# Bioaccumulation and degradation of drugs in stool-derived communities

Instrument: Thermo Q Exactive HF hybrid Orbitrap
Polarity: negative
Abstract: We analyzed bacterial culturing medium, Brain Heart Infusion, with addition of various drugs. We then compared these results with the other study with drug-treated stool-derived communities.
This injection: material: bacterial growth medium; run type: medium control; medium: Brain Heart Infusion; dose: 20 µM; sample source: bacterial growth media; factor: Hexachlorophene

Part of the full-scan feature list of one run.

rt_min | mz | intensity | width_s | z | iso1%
1.43 | 332.021 | 2.8e5 | 6 | - | -
1.43 | 216.051 | 2.7e5 | 8 | - | -
1.43 | 243.135 | 2.6e5 | 35 | - | -
1.43 | 226.995 | 2.2e5 | 19 | - | -
1.43 | 355.020 | 1.5e5 | 24 | - | -
1.43 | 89.039 | 1.4e5 | 13 | - | -
1.43 | 306.120 | 1.4e5 | 16 | - | -
1.43 | 275.095 | 1.3e5 | 6 | - | -
1.44 | 404.840 | 1.2e6 | 15 | 1 | 15
1.44 | 402.843 | 7.2e5 | 14 | - | -
1.44 | 303.083 | 2.4e5 | 8 | - | -
1.44 | 384.178 | 2.3e5 | 7 | - | -
1.44 | 96.008 | 2.2e5 | 8 | - | -
1.44 | 126.066 | 2.0e5 | 7 | - | -
1.44 | 257.078 | 1.9e5 | 8 | - | -
1.44 | 395.146 | 1.9e5 | 7 | - | -
1.44 | 101.933 | 1.8e5 | 23 | - | -
1.44 | 391.136 | 1.7e5 | 6 | - | -
1.44 | 182.057 | 1.6e5 | 6 | - | -
1.44 | 239.015 | 1.5e5 | 19 | - | -
1.45 | 411.225 | 6.7e5 | 10 | 1 | 24
1.45 | 201.088 | 5.3e5 | 8 | - | -
1.45 | 367.162 | 3.6e5 | 5 | - | -
1.45 | 199.061 | 2.5e5 | 18 | - | -
1.45 | 213.088 | 1.8e5 | 11 | - | -
1.45 | 232.975 | 1.8e5 | 11 | - | -
1.45 | 287.994 | 1.8e5 | 5 | - | -
1.45 | 138.019 | 1.7e5 | 39 | - | -
1.45 | 158.050 | 1.5e5 | 14 | - | -
1.45 | 248.078 | 1.5e5 | 9 | - | -
1.45 | 308.999 | 1.3e5 | 11 | - | -
1.45 | 193.036 | 1.3e5 | 6 | - | -
1.46 | 247.044 | 2.7e5 | 14 | - | -
1.46 | 290.125 | 2.6e5 | 6 | - | -
1.46 | 217.091 | 1.7e5 | 5 | - | -
1.46 | 325.184 | 1.5e5 | 11 | - | -
1.46 | 410.831 | 1.4e5 | 11 | - | -
1.46 | 125.046 | 9.1e5 | 5 | - | -
1.46 | 313.141 | 4.3e5 | 5 | - | -
1.46 | 246.065 | 2.2e5 | 4 | - | -
1.46 | 408.145 | 1.8e5 | 4 | - | -
1.46 | 336.130 | 1.4e5 | 8 | - | -
1.47 | 159.046 | 4.9e5 | 13 | - | -
1.47 | 408.834 | 4.2e5 | 13 | - | -
1.47 | 388.188 | 2.7e5 | 8 | - | -
1.47 | 202.072 | 2.4e5 | 11 | - | -
1.47 | 339.123 | 2.3e5 | 5 | - | -
1.47 | 198.077 | 1.7e5 | 13 | - | -
1.47 | 289.039 | 1.4e5 | 3 | - | -
1.47 | 224.054 | 1.4e5 | 7 | - | -
1.47 | 205.029 | 1.3e5 | 13 | - | -
1.48 | 263.071 | 1.1e6 | 18 | - | -
1.48 | 246.088 | 4.8e5 | 6 | 1 | 22
1.48 | 298.104 | 1.6e5 | 6 | - | -
1.48 | 218.026 | 1.6e5 | 6 | - | -
1.48 | 274.130 | 1.5e5 | 13 | - | -
1.48 | 350.146 | 1.3e5 | 4 | - | -
1.48 | 311.169 | 1.3e5 | 11 | - | -
1.48 | 216.087 | 1.4e6 | 6 | - | -
1.48 | 125.046 | 9.3e5 | 3 | - | -
1.48 | 203.082 | 2.0e5 | 8 | - | -
1.48 | 245.045 | 1.9e5 | 8 | - | -
1.48 | 410.160 | 1.6e5 | 5 | - | -
1.48 | 301.997 | 1.3e5 | 6 | - | -
1.48 | 125.035 | 1.3e5 | 9 | - | -
1.49 | 258.062 | 4.1e5 | 5 | - | -
1.49 | 369.130 | 3.2e5 | 5 | - | -
1.50 | 248.033 | 4.2e5 | 5 | 1 | 16
1.50 | 316.107 | 5.4e5 | 7 | - | -
1.50 | 346.115 | 4.9e5 | 5 | 1 | 18
1.50 | 326.050 | 4.6e5 | 5 | - | -
1.50 | 179.034 | 1.8e5 | 12 | - | -
1.50 | 296.042 | 1.8e5 | 7 | - | -
1.51 | 133.022 | 7.8e5 | 7 | - | -
1.51 | 310.120 | 4.7e5 | 7 | - | -
1.51 | 156.031 | 3.4e5 | 4 | - | -
1.51 | 152.035 | 2.8e5 | 6 | - | -
1.51 | 398.194 | 2.3e5 | 5 | - | -
1.51 | 256.838 | 2.0e5 | 16 | - | -
1.52 | 454.183 | 5.2e5 | 6 | 1 | 25
1.52 | 176.082 | 2.5e5 | 9 | - | -
1.52 | 252.948 | 2.4e5 | 29 | - | -
1.52 | 333.083 | 2.2e5 | 8 | - | -
1.52 | 300.073 | 2.1e5 | 6 | - | -
1.53 | 119.034 | 8.5e5 | 2 | - | -
1.53 | 196.072 | 5.2e5 | 7 | - | -
1.53 | 270.066 | 3.6e5 | 8 | - | -
1.53 | 235.926 | 2.7e5 | 31 | - | -
1.53 | 301.012 | 1.5e5 | 10 | - | -
1.53 | 183.041 | 1.4e5 | 9 | - | -
1.53 | 424.176 | 6.6e5 | 6 | 1 | 19
1.53 | 291.200 | 1.8e5 | 11 | - | -
1.53 | 137.035 | 1.3e5 | 9 | - | -
1.54 | 133.077 | 6.1e5 | 4 | - | -
1.54 | 248.024 | 4.1e5 | 8 | - | -
1.54 | 200.056 | 3.7e5 | 6 | - | -
1.54 | 277.184 | 2.5e5 | 10 | - | -
1.54 | 209.066 | 1.7e5 | 18 | - | -
1.56 | 232.939 | 1.5e5 | 12 | - | -
1.56 | 362.092 | 1.3e5 | 8 | - | -
1.57 | 376.181 | 3.1e5 | 6 | - | -
1.57 | 224.104 | 2.2e5 | 6 | - | -
1.57 | 270.110 | 1.7e5 | 7 | - | -
1.57 | 342.027 | 1.3e5 | 4 | - | -
1.58 | 214.108 | 3.6e5 | 7 | - | -
1.58 | 302.092 | 2.7e5 | 3 | - | -
1.58 | 430.219 | 2.1e5 | 5 | - | -
1.58 | 431.161 | 1.5e5 | 5 | - | -
1.58 | 172.061 | 1.2e6 | 8 | - | -
1.58 | 189.034 | 1.0e6 | 5 | - | -
1.58 | 128.071 | 4.6e5 | 6 | - | -
1.58 | 321.109 | 3.7e5 | 5 | 1 | 25
1.58 | 184.043 | 3.1e5 | 5 | - | -
1.58 | 88.011 | 2.9e5 | 10 | - | -
1.58 | 113.008 | 2.9e5 | 5 | - | -
1.58 | 500.225 | 2.3e5 | 6 | - | -
1.58 | 134.039 | 2.3e5 | 5 | - | -
1.58 | 264.088 | 2.1e5 | 5 | - | -
1.58 | 155.046 | 1.9e5 | 8 | - | -
1.59 | 215.103 | 8.8e5 | 8 | 1 | 9
1.59 | 196.992 | 3.0e5 | 5 | - | -
1.59 | 181.017 | 2.7e5 | 7 | - | -
1.59 | 159.007 | 2.4e5 | 10 | - | -
1.59 | 278.100 | 1.7e5 | 8 | - | -
1.59 | 357.079 | 1.5e5 | 7 | - | -
1.59 | 253.030 | 1.4e5 | 11 | - | -
1.59 | 348.076 | 1.4e5 | 4 | - | -
1.59 | 363.029 | 1.3e5 | 9 | - | -
1.60 | 61.987 | 7.8e5 | 5 | - | -
1.60 | 236.056 | 6.6e5 | 7 | 1 | 14
1.60 | 414.188 | 3.8e5 | 7 | - | -
1.60 | 470.161 | 3.3e5 | 5 | - | -
1.60 | 460.230 | 2.2e5 | 9 | - | -
1.60 | 80.964 | 1.7e5 | 13 | - | -
1.60 | 267.010 | 1.7e5 | 13 | - | -
1.60 | 191.001 | 3.7e5 | 6 | - | -
1.60 | 383.144 | 2.4e5 | 4 | - | -
1.60 | 147.026 | 2.3e5 | 5 | - | -
1.60 | 189.040 | 2.0e5 | 5 | - | -
1.60 | 621.326 | 1.8e5 | 6 | - | -
1.60 | 261.059 | 1.5e5 | 3 | - | -
1.61 | 177.022 | 7.9e5 | 9 | 1 | 10
1.61 | 239.077 | 7.9e5 | 3 | - | -
1.61 | 129.019 | 7.6e5 | 7 | - | -
1.61 | 218.960 | 6.9e5 | 5 | - | -
1.61 | 362.149 | 5.7e5 | 5 | 1 | 19
1.61 | 268.105 | 5.3e5 | 5 | - | -
1.61 | 222.063 | 4.9e5 | 4 | - | -
1.61 | 233.028 | 3.7e5 | 5 | - | -
1.61 | 261.079 | 3.5e5 | 4 | - | -
1.61 | 127.000 | 3.3e5 | 12 | - | -
1.61 | 478.186 | 3.2e5 | 4 | - | -
1.61 | 257.114 | 2.5e5 | 4 | - | -
1.61 | 246.067 | 2.4e5 | 3 | - | -
1.61 | 187.022 | 2.4e5 | 4 | - | -
1.61 | 174.022 | 2.3e5 | 6 | - | -
1.61 | 253.093 | 2.2e5 | 6 | - | -
1.61 | 403.172 | 2.0e5 | 5 | - | -
1.61 | 457.231 | 2.0e5 | 8 | - | -
1.61 | 381.116 | 1.7e5 | 4 | - | -
1.61 | 286.061 | 1.6e5 | 3 | - | -
1.61 | 183.077 | 1.6e5 | 6 | - | -
1.61 | 292.997 | 1.5e5 | 3 | - | -
1.61 | 92.006 | 1.4e5 | 11 | - | -
1.62 | 247.063 | 9.9e5 | 3 | 1 | 9
1.62 | 160.061 | 9.5e5 | 6 | - | -
1.62 | 254.089 | 9.3e5 | 4 | - | -
1.62 | 101.024 | 7.8e5 | 5 | - | -
1.62 | 188.056 | 6.9e5 | 13 | - | -
1.62 | 197.042 | 4.2e5 | 5 | - | -
1.62 | 389.168 | 4.1e5 | 5 | - | -
1.62 | 522.176 | 2.3e5 | 3 | - | -
1.62 | 140.985 | 2.0e5 | 30 | - | -
1.62 | 402.188 | 1.9e5 | 4 | - | -
1.62 | 330.052 | 1.4e5 | 2 | - | -
1.62 | 141.016 | 1.3e5 | 8 | - | -
1.62 | 277.096 | 8.6e5 | 9 | - | -
1.62 | 393.134 | 7.9e5 | 5 | 1 | 24
1.62 | 356.116 | 6.1e5 | 7 | - | -
1.62 | 446.214 | 3.4e5 | 3 | - | -
1.62 | 410.134 | 2.4e5 | 2 | - | -
1.62 | 73.029 | 1.7e5 | 6 | - | -
1.62 | 139.006 | 1.7e5 | 7 | - | -
1.62 | 145.031 | 1.3e5 | 5 | - | -
1.63 | 197.129 | 1.3e6 | 6 | - | -
1.63 | 285.055 | 4.8e5 | 7 | - | -
1.63 | 372.160 | 4.6e5 | 4 | - | -
1.63 | 325.081 | 4.6e5 | 7 | - | -
1.63 | 170.023 | 3.8e5 | 5 | - | -
1.63 | 440.166 | 3.4e5 | 10 | - | -
1.63 | 279.093 | 3.3e5 | 7 | - | -
1.63 | 341.044 | 3.2e5 | 8 | - | -
1.63 | 107.035 | 3.0e5 | 5 | - | -
1.63 | 313.131 | 2.9e5 | 4 | - | -
1.63 | 347.146 | 2.6e5 | 4 | - | -
1.63 | 134.483 | 2.0e5 | 4 | - | -
1.63 | 653.353 | 1.8e5 | 3 | - | -
1.63 | 381.019 | 1.3e5 | 15 | - | -
1.64 | 469.231 | 7.6e5 | 5 | 1 | 21
1.64 | 60.279 | 6.4e5 | 6 | - | -
1.64 | 60.280 | 6.3e5 | 4 | - | -
1.64 | 242.116 | 5.7e5 | 5 | - | -
1.64 | 376.174 | 4.9e5 | 3 | - | -
1.64 | 180.052 | 4.2e5 | 5 | - | -
1.64 | 113.006 | 3.2e5 | 13 | - | -
1.64 | 614.287 | 2.8e5 | 4 | - | -
1.64 | 395.077 | 2.4e5 | 3 | - | -
1.64 | 133.612 | 1.8e5 | 3 | - | -
1.64 | 120.811 | 1.6e5 | 5 | - | -
1.64 | 128.959 | 1.6e5 | 5 | - | -
1.64 | 207.008 | 1.4e5 | 30 | - | -
1.64 | 242.174 | 1.4e5 | 7 | - | -
1.64 | 337.122 | 1.3e5 | 3 | - | -
1.64 | 135.030 | 1.2e6 | 1 | - | -
1.64 | 527.182 | 1.8e5 | 4 | - | -
1.65 | 309.107 | 3.4e5 | 6 | - | -
1.65 | 374.172 | 2.8e5 | 8 | - | -
1.65 | 779.293 | 1.6e5 | 4 | - | -
1.65 | 358.162 | 1.5e5 | 5 | - | -
1.66 | 387.050 | 4.4e5 | 5 | - | -
1.66 | 505.229 | 4.1e5 | 4 | - | -
1.66 | 616.299 | 1.8e5 | 5 | - | -
1.66 | 198.132 | 1.6e5 | 4 | - | -
1.66 | 339.096 | 1.4e5 | 7 | - | -
1.66 | 349.013 | 1.3e5 | 27 | - | -
1.66 | 111.019 | 1.2e6 | 2 | - | -
1.66 | 140.035 | 4.3e5 | 7 | - | -
1.66 | 220.098 | 3.7e5 | 8 | - | -
1.66 | 167.055 | 3.6e5 | 5 | - | -
1.66 | 299.034 | 3.4e5 | 5 | - | -
1.66 | 252.088 | 2.2e5 | 14 | - | -
1.67 | 241.185 | 4.5e5 | 2 | - | -
1.67 | 237.007 | 2.6e5 | 6 | - | -
1.67 | 570.242 | 2.5e5 | 4 | - | -
1.67 | 288.109 | 2.2e5 | 7 | - | -
1.67 | 285.018 | 1.8e5 | 6 | - | -
1.68 | 495.118 | 8.8e5 | 3 | 1 | 21
1.68 | 244.059 | 4.5e5 | 4 | - | -
1.68 | 518.226 | 4.0e5 | 4 | - | -
1.68 | 529.125 | 3.0e5 | 3 | - | -
1.68 | 373.089 | 3.0e5 | 4 | - | -
1.68 | 471.173 | 2.8e5 | 3 | - | -
1.68 | 181.036 | 2.2e5 | 4 | - | -
1.68 | 121.297 | 2.0e5 | 4 | - | -
1.68 | 224.005 | 1.9e5 | 5 | - | -
1.68 | 534.294 | 1.9e5 | 9 | - | -
1.68 | 192.023 | 1.8e5 | 7 | - | -
1.68 | 542.226 | 1.6e5 | 3 | - | -
1.68 | 242.001 | 1.3e5 | 3 | - | -
1.69 | 405.115 | 3.9e5 | 4 | - | -
1.69 | 152.035 | 3.9e5 | 5 | - | -
1.69 | 404.131 | 3.4e5 | 3 | - | -
1.69 | 344.074 | 3.0e5 | 3 | - | -
1.69 | 273.109 | 2.7e5 | 12 | - | -
1.69 | 360.998 | 2.1e5 | 6 | - | -
1.69 | 437.241 | 1.8e5 | 13 | - | -
1.69 | 264.063 | 1.6e5 | 2 | - | -
1.69 | 89.263 | 1.5e5 | 3 | - | -
1.69 | 453.082 | 1.5e5 | 3 | - | -
1.69 | 121.300 | 1.3e5 | 3 | - | -
1.69 | 232.028 | 1.3e5 | 4 | - | -
1.69 | 342.987 | 1.1e6 | 4 | - | -
1.69 | 327.024 | 1.1e6 | 5 | 1 | 13
1.69 | 110.024 | 8.2e5 | 5 | - | -
1.69 | 60.766 | 7.9e5 | 4 | - | -
1.69 | 200.056 | 6.6e5 | 5 | - | -
1.69 | 60.765 | 6.2e5 | 4 | - | -
1.69 | 339.065 | 5.0e5 | 4 | - | -
1.69 | 72.268 | 5.0e5 | 4 | - | -
1.69 | 72.266 | 4.7e5 | 4 | - | -
1.69 | 208.061 | 4.2e5 | 7 | - | -
1.69 | 459.174 | 3.0e5 | 3 | - | -
1.69 | 341.040 | 2.6e5 | 2 | - | -
1.69 | 413.183 | 2.6e5 | 4 | - | -
1.69 | 389.062 | 2.4e5 | 4 | - | -
1.69 | 455.252 | 2.1e5 | 8 | - | -
1.69 | 421.068 | 2.0e5 | 2 | - | -
1.69 | 391.136 | 1.9e5 | 3 | - | -
1.69 | 487.114 | 1.8e5 | 3 | - | -
1.69 | 494.122 | 1.7e5 | 4 | - | -
1.69 | 249.019 | 1.5e5 | 12 | - | -
1.69 | 153.030 | 1.5e5 | 9 | - | -
1.69 | 66.143 | 1.4e5 | 3 | - | -
1.70 | 448.158 | 8.7e5 | 3 | 1 | 21
1.70 | 333.094 | 7.6e5 | 4 | - | -
1.70 | 452.131 | 5.4e5 | 4 | - | -
1.70 | 118.040 | 4.3e5 | 5 | - | -
1.70 | 92.024 | 4.2e5 | 4 | - | -
1.70 | 379.082 | 3.9e5 | 3 | - | -
1.70 | 311.050 | 3.3e5 | 5 | - | -
1.70 | 381.061 | 3.2e5 | 4 | - | -
1.70 | 388.993 | 3.0e5 | 4 | - | -
1.70 | 487.132 | 2.5e5 | 2 | - | -
1.70 | 361.089 | 2.5e5 | 3 | - | -
1.70 | 371.071 | 2.5e5 | 3 | - | -
1.70 | 421.093 | 2.2e5 | 4 | - | -
1.70 | 572.258 | 1.8e5 | 2 | - | -
1.70 | 504.184 | 1.8e5 | 3 | - | -
1.70 | 375.116 | 1.6e5 | 2 | - | -
1.70 | 89.265 | 1.4e5 | 4 | - | -
1.71 | 379.101 | 1.5e6 | 2 | 1 | 19
1.71 | 117.018 | 1.2e6 | 8 | - | -
1.71 | 347.073 | 1.1e6 | 4 | 1 | 14
1.71 | 322.105 | 9.0e5 | 4 | 1 | 14
1.71 | 61.987 | 7.6e5 | 8 | - | -
1.71 | 518.145 | 6.0e5 | 3 | - | -
1.71 | 136.028 | 5.7e5 | 4 | - | -
1.71 | 385.089 | 3.6e5 | 3 | - | -
1.71 | 103.003 | 3.5e5 | 7 | - | -
1.71 | 503.200 | 3.1e5 | 5 | - | -
1.71 | 234.956 | 2.8e5 | 4 | - | -
1.71 | 100.003 | 2.5e5 | 5 | - | -
1.71 | 296.125 | 2.0e5 | 3 | - | -
1.71 | 291.083 | 1.7e5 | 3 | - | -
1.71 | 344.183 | 1.6e5 | 4 | - | -
1.71 | 206.749 | 1.5e5 | 4 | - | -
1.71 | 72.992 | 1.3e5 | 7 | - | -
1.71 | 451.067 | 5.5e5 | 3 | - | -
1.71 | 260.114 | 5.2e5 | 6 | - | -
1.71 | 262.039 | 4.5e5 | 5 | - | -
1.71 | 509.219 | 4.4e5 | 5 | - | -
1.71 | 245.114 | 4.2e5 | 5 | - | -
1.71 | 386.132 | 3.8e5 | 5 | - | -
1.71 | 273.146 | 3.3e5 | 7 | - | -
1.71 | 113.008 | 2.2e5 | 4 | - | -
1.71 | 302.562 | 1.8e5 | 7 | - | -
1.71 | 192.033 | 1.5e5 | 5 | - | -
1.71 | 231.077 | 1.3e5 | 3 | - | -
1.71 | 68.588 | 1.3e5 | 2 | - | -
1.72 | 370.101 | 3.4e5 | 3 | - | -
1.72 | 435.120 | 3.2e5 | 3 | - | -
1.72 | 412.020 | 3.0e5 | 5 | - | -
1.72 | 493.125 | 2.4e5 | 3 | - | -
1.72 | 291.008 | 2.1e5 | 5 | - | -
1.72 | 132.029 | 1.7e5 | 8 | - | -
1.72 | 331.022 | 1.7e5 | 11 | - | -
1.72 | 273.017 | 1.5e5 | 8 | - | -
1.73 | 198.088 | 1.5e6 | 4 | - | -
1.73 | 383.132 | 7.2e5 | 6 | - | -
1.73 | 244.082 | 6.9e5 | 7 | - | -
1.73 | 354.106 | 5.6e5 | 6 | - | -
1.73 | 488.179 | 3.3e5 | 2 | - | -
1.73 | 402.128 | 2.4e5 | 3 | - | -
1.73 | 335.111 | 2.4e5 | 3 | - | -
1.73 | 235.082 | 1.8e5 | 5 | - | -
1.73 | 165.019 | 1.8e5 | 20 | - | -
1.73 | 313.013 | 1.7e5 | 5 | - | -
1.73 | 295.042 | 1.3e5 | 7 | - | -
1.74 | 281.088 | 1.2e6 | 7 | 1 | 17
1.74 | 188.002 | 1.1e6 | 5 | - | -
1.74 | 78.023 | 9.4e5 | 5 | - | -
1.74 | 567.196 | 7.8e5 | 3 | 1 | 28
1.74 | 169.098 | 6.6e5 | 4 | - | -
1.74 | 298.997 | 6.1e5 | 5 | - | -
1.74 | 263.071 | 5.9e5 | 5 | - | -
1.74 | 476.179 | 5.6e5 | 3 | - | -
1.74 | 408.117 | 4.1e5 | 4 | - | -
1.74 | 471.185 | 3.4e5 | 3 | - | -
1.74 | 292.083 | 3.1e5 | 4 | - | -
1.74 | 358.198 | 2.7e5 | 5 | - | -
1.74 | 204.981 | 2.5e5 | 5 | - | -
1.74 | 146.045 | 2.1e5 | 15 | - | -
1.74 | 314.136 | 2.0e5 | 16 | - | -
1.74 | 230.067 | 1.8e5 | 4 | - | -
1.74 | 313.197 | 1.4e5 | 3 | - | -
1.74 | 78.025 | 9.7e5 | 5 | - | -
1.74 | 191.049 | 9.6e5 | 4 | - | -
1.74 | 399.152 | 6.0e5 | 3 | - | -
1.74 | 167.082 | 5.4e5 | 4 | - | -
1.74 | 350.051 | 3.9e5 | 4 | - | -
1.74 | 139.050 | 3.4e5 | 4 | - | -
1.74 | 267.060 | 3.2e5 | 5 | - | -
1.74 | 413.168 | 2.6e5 | 3 | - | -
1.74 | 349.075 | 2.3e5 | 5 | - | -
1.74 | 475.159 | 2.2e5 | 3 | - | -
1.74 | 305.067 | 1.7e5 | 3 | - | -
1.74 | 310.552 | 1.7e5 | 4 | - | -
1.74 | 425.168 | 1.5e5 | 2 | - | -
1.74 | 78.275 | 1.4e5 | 5 | - | -
1.74 | 116.544 | 1.4e5 | 2 | - | -
1.74 | 220.065 | 1.3e5 | 4 | - | -
1.75 | 155.082 | 7.9e5 | 3 | - | -
1.75 | 512.157 | 7.8e5 | 3 | 1 | 23
1.75 | 366.014 | 7.2e5 | 5 | - | -
1.75 | 458.146 | 6.6e5 | 3 | - | -
1.75 | 201.088 | 6.0e5 | 5 | - | -
1.75 | 401.151 | 5.7e5 | 6 | - | -
1.75 | 136.991 | 4.5e5 | 5 | - | -
1.75 | 141.019 | 3.8e5 | 5 | - | -
1.75 | 411.153 | 3.6e5 | 3 | - | -
1.75 | 317.978 | 3.3e5 | 4 | - | -
1.75 | 490.195 | 3.3e5 | 3 | - | -
1.75 | 305.042 | 2.6e5 | 4 | - | -
1.75 | 200.070 | 2.6e5 | 4 | - | -
1.75 | 364.067 | 2.4e5 | 3 | - | -
1.75 | 421.134 | 2.3e5 | 2 | - | -
1.75 | 453.072 | 2.3e5 | 3 | - | -
1.75 | 313.650 | 1.9e5 | 4 | - | -
1.75 | 127.050 | 1.9e5 | 5 | - | -
1.75 | 595.285 | 1.8e5 | 4 | - | -
